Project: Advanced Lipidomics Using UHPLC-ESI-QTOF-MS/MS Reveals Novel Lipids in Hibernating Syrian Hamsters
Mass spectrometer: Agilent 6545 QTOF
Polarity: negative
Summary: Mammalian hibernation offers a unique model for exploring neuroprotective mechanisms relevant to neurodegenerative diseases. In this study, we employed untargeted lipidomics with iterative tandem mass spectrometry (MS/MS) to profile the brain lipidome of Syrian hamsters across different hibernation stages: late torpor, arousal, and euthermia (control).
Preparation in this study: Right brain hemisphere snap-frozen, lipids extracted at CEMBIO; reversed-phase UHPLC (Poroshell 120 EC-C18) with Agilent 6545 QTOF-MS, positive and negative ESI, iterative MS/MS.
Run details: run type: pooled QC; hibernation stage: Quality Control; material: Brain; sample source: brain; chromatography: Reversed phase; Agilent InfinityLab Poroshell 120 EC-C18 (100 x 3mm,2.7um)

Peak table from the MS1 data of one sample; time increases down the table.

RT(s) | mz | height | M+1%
733 | 1074.701 | 4.9e3 | 68
733 | 992.698 | 4.0e3 | 55
733 | 855.711 | 2.7e3 | 41
733 | 1156.704 | 2.5e3 | 58
733 | 1040.802 | 2.1e3 | 55
733 | 1011.762 | 1.9e3 | -
733 | 1198.692 | 1.7e3 | 73
733 | 914.727 | 1.7e3 | -
733 | 720.607 | 1.2e3 | -
733 | 607.566 | 1.2e3 | -
733 | 1280.694 | 1.2e3 | -
733 | 826.632 | 5.2e3 | 47
733 | 732.650 | 5.2e3 | 45
733 | 745.630 | 2.2e3 | -
733 | 908.633 | 2.1e3 | 71
733 | 988.675 | 2.1e3 | 59
733 | 960.636 | 2.0e3 | 65
733 | 911.642 | 1.3e3 | -
733 | 946.671 | 1.3e3 | -
733 | 810.606 | 1.2e3 | -
733 | 696.621 | 9.9e2 | -
733 | 917.702 | 9.0e2 | -
734 | 900.714 | 5.2e3 | 61
734 | 833.629 | 3.8e3 | -
734 | 652.597 | 2.2e3 | -
734 | 982.716 | 2.2e3 | 65
734 | 1469.946 | 1.6e3 | -
734 | 885.627 | 1.6e3 | -
734 | 1037.776 | 8.8e2 | -
734 | 876.670 | 5.4e3 | 66
734 | 800.617 | 5.3e3 | 56
734 | 903.688 | 3.7e3 | 52
734 | 852.609 | 2.8e3 | 57
734 | 878.625 | 2.6e3 | 56
734 | 883.687 | 2.1e3 | -
734 | 882.620 | 1.8e3 | 53
734 | 934.613 | 1.2e3 | -
734 | 1519.961 | 9.5e2 | -
734 | 986.756 | 9.3e2 | -
735 | 988.773 | 5.7e3 | 60
